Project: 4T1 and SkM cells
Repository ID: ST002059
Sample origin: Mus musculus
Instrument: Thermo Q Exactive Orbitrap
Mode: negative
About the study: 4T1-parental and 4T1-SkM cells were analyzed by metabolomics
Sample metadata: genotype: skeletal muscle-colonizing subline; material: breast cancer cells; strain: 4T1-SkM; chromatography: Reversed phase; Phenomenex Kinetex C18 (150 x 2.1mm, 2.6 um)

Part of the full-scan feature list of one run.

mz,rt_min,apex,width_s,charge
353.306,2.99,5.5e3,2,-
797.550,2.99,3.3e3,5,-
176.883,2.99,3.2e3,7,-
191.107,2.99,3.1e3,13,-
389.097,2.99,3.0e3,16,-
421.148,2.99,3.0e3,5,-
371.138,2.99,2.3e3,4,-
131.035,3.00,9.0e4,2,-
90.008,3.00,7.9e4,2,-
108.019,3.00,7.1e4,3,-
145.051,3.00,6.5e4,2,-
122.035,3.00,5.5e4,2,-
116.024,3.00,5.4e4,2,-
104.024,3.00,4.8e4,2,-
93.008,3.00,4.4e4,2,-
99.019,3.00,4.2e4,2,-
147.030,3.00,3.9e4,4,-
118.040,3.00,3.4e4,2,-
120.019,3.00,3.4e4,2,-
117.019,3.00,3.4e4,2,-
157.051,3.00,2.9e4,2,-
124.014,3.00,2.6e4,3,-
134.035,3.00,2.6e4,2,-
417.322,3.00,2.5e4,2,1
65.013,3.00,2.2e4,2,-
124.050,3.00,2.0e4,4,-
403.307,3.00,2.0e4,2,-
107.024,3.00,1.9e4,2,-
69.008,3.00,1.9e4,2,-
133.014,3.00,1.8e4,3,-
95.024,3.00,1.8e4,2,-
170.046,3.00,1.8e4,2,-
89.013,3.00,1.7e4,6,-
161.046,3.00,1.5e4,3,-
110.035,3.00,1.5e4,2,-
135.030,3.00,1.4e4,2,-
393.277,3.00,1.4e4,2,1
149.046,3.00,1.3e4,2,-
68.013,3.00,1.3e4,2,-
156.030,3.00,1.1e4,2,-
174.041,3.00,1.1e4,2,-
138.030,3.00,8.6e3,1,-
98.035,3.00,5.9e3,5,-
100.960,3.00,4.6e3,40,-
109.998,3.00,4.5e3,5,-
129.031,3.00,4.2e3,3,-
100.003,3.00,4.1e3,6,-
84.008,3.00,3.8e3,9,-
187.073,3.00,3.2e3,5,-
173.117,3.00,3.1e3,6,-
299.044,3.00,2.8e3,3,-
152.045,3.00,2.5e3,4,-
129.018,3.00,2.4e3,7,-
307.264,3.01,9.1e4,3,1
215.009,3.01,1.0e4,6,-
124.998,3.01,2.3e3,2,-
581.357,3.01,2.2e3,4,-
389.519,3.01,1.8e3,4,-
637.560,3.02,1.0e4,4,1
248.973,3.02,3.9e3,6,-
443.338,3.03,5.9e3,3,-
429.322,3.04,5.8e3,2,-
912.568,3.04,5.1e3,10,-
466.309,3.04,4.9e3,10,-
590.339,3.04,4.4e3,27,-
122.023,3.04,4.4e3,21,-
166.017,3.04,3.7e3,9,-
495.318,3.04,3.2e3,4,-
164.034,3.04,2.6e3,4,-
92.024,3.04,8.3e4,2,-
133.051,3.04,7.8e4,2,-
130.040,3.04,7.5e4,2,-
120.055,3.04,6.0e4,2,-
132.055,3.04,5.1e4,3,-
157.051,3.04,4.6e4,2,-
118.040,3.04,4.2e4,2,-
121.051,3.04,4.0e4,2,-
172.062,3.04,3.7e4,2,-
186.078,3.04,3.7e4,2,-
118.931,3.04,3.6e4,17,-
159.067,3.04,3.3e4,2,-
122.035,3.04,3.2e4,3,-
171.067,3.04,2.9e4,2,-
104.024,3.04,2.7e4,2,-
116.024,3.04,2.7e4,2,-
136.050,3.04,2.6e4,2,-
451.325,3.04,2.4e4,26,-
163.062,3.04,2.3e4,2,-
93.008,3.04,2.2e4,1,-
65.013,3.04,1.9e4,2,-
213.089,3.04,1.8e4,3,-
184.062,3.04,1.7e4,2,-
148.050,3.04,1.6e4,2,-
198.078,3.04,1.6e4,3,-
68.013,3.04,1.5e4,2,-
110.035,3.04,1.5e4,3,-
82.028,3.04,1.4e4,7,-
146.071,3.04,1.3e4,2,-
82.040,3.04,1.3e4,4,-
146.035,3.04,1.2e4,5,-
144.056,3.04,1.2e4,3,-
66.008,3.04,1.2e4,5,-
599.544,3.04,1.2e4,3,-
150.066,3.04,1.2e4,5,-
105.044,3.04,1.1e4,10,-
135.030,3.04,1.0e4,4,-
94.003,3.04,9.6e3,4,-
210.078,3.04,9.2e3,6,-
174.078,3.04,8.9e3,4,-
138.066,3.04,8.7e3,16,-
536.407,3.04,8.6e3,22,-
485.271,3.04,7.3e3,21,-
121.039,3.04,6.9e3,6,-
65.997,3.04,6.6e3,4,-
164.046,3.04,6.2e3,6,-
97.003,3.04,5.3e3,4,-
165.040,3.04,5.2e3,21,-
191.056,3.04,3.7e3,4,-
150.001,3.04,3.5e3,9,-
571.326,3.04,3.4e3,9,-
570.331,3.04,3.0e3,11,-
329.271,3.04,2.9e3,4,-
269.249,3.05,8.7e4,3,1
393.287,3.05,4.6e3,3,-
663.488,3.05,3.6e3,19,-
248.080,3.06,4.9e4,4,2
147.030,3.06,2.9e4,2,-
170.046,3.06,2.3e4,4,-
182.046,3.06,1.8e4,4,-
173.046,3.06,1.2e4,3,-
161.046,3.06,1.2e4,3,-
144.042,3.06,8.4e3,3,-
194.047,3.06,8.2e3,2,-
166.014,3.06,6.9e3,2,-
160.910,3.06,5.2e3,38,-
246.122,3.06,4.4e3,3,-
185.154,3.06,2.8e3,2,-
327.180,3.07,4.4e3,35,-
212.005,3.07,3.6e3,13,-
91.002,3.07,2.9e3,9,-
236.096,3.08,1.7e4,46,-
125.899,3.08,1.2e4,6,-
105.959,3.08,1.1e4,47,-
452.329,3.08,7.4e3,9,-
221.081,3.08,5.3e3,13,-
775.549,3.08,4.8e3,4,-
689.582,3.08,4.8e3,14,-
768.531,3.08,4.7e3,20,-
130.991,3.08,3.9e3,12,-
185.118,3.08,3.3e3,11,-
240.082,3.08,3.2e3,7,-
213.015,3.08,2.1e3,6,-
534.354,3.09,9.2e3,30,1
888.561,3.09,8.8e3,10,-
476.279,3.09,5.0e3,12,-
171.047,3.09,3.2e3,3,-
595.374,3.09,3.1e3,2,-
93.008,3.09,1.4e4,2,-
821.566,3.09,5.6e3,13,-
78.917,3.09,4.0e3,6,-
224.803,3.09,3.4e3,4,-
548.425,3.09,2.5e3,7,-
99.924,3.10,1.3e4,3,-
443.260,3.10,3.2e3,6,-
421.148,3.10,2.8e3,10,-
182.029,3.10,2.6e3,3,-
401.327,3.11,1.5e4,2,-
333.280,3.11,1.3e4,3,-
293.180,3.11,7.9e3,42,-
306.200,3.11,6.2e3,14,-
144.041,3.11,5.7e3,13,-
110.991,3.11,3.6e3,5,-
181.036,3.11,3.6e3,14,-
371.138,3.11,3.3e3,6,-
654.461,3.11,3.0e3,17,-
126.904,3.12,6.4e4,35,-
133.991,3.12,1.5e4,45,-
110.974,3.12,1.2e4,44,-
911.565,3.12,8.3e3,24,-
641.572,3.12,5.8e3,22,-
266.151,3.12,4.9e3,42,-
159.102,3.12,4.6e3,7,-
702.542,3.12,3.5e3,9,-
113.988,3.12,3.5e3,6,-
249.153,3.12,3.2e3,17,-
282.208,3.12,3.1e3,5,-
599.544,3.13,3.7e4,2,1
459.327,3.13,1.3e4,3,-
315.254,3.13,7.8e3,3,-
495.301,3.13,5.2e3,19,-
90.008,3.14,7.0e4,2,-
92.024,3.14,6.0e4,2,-
369.258,3.14,9.8e3,33,-
239.059,3.15,5.0e3,19,-
780.571,3.15,3.1e3,4,-
141.066,3.15,2.9e3,3,-
295.264,3.15,3.9e4,3,1
279.233,3.15,4.1e3,17,-
462.351,3.15,3.4e3,6,-
307.195,3.16,5.7e3,22,-
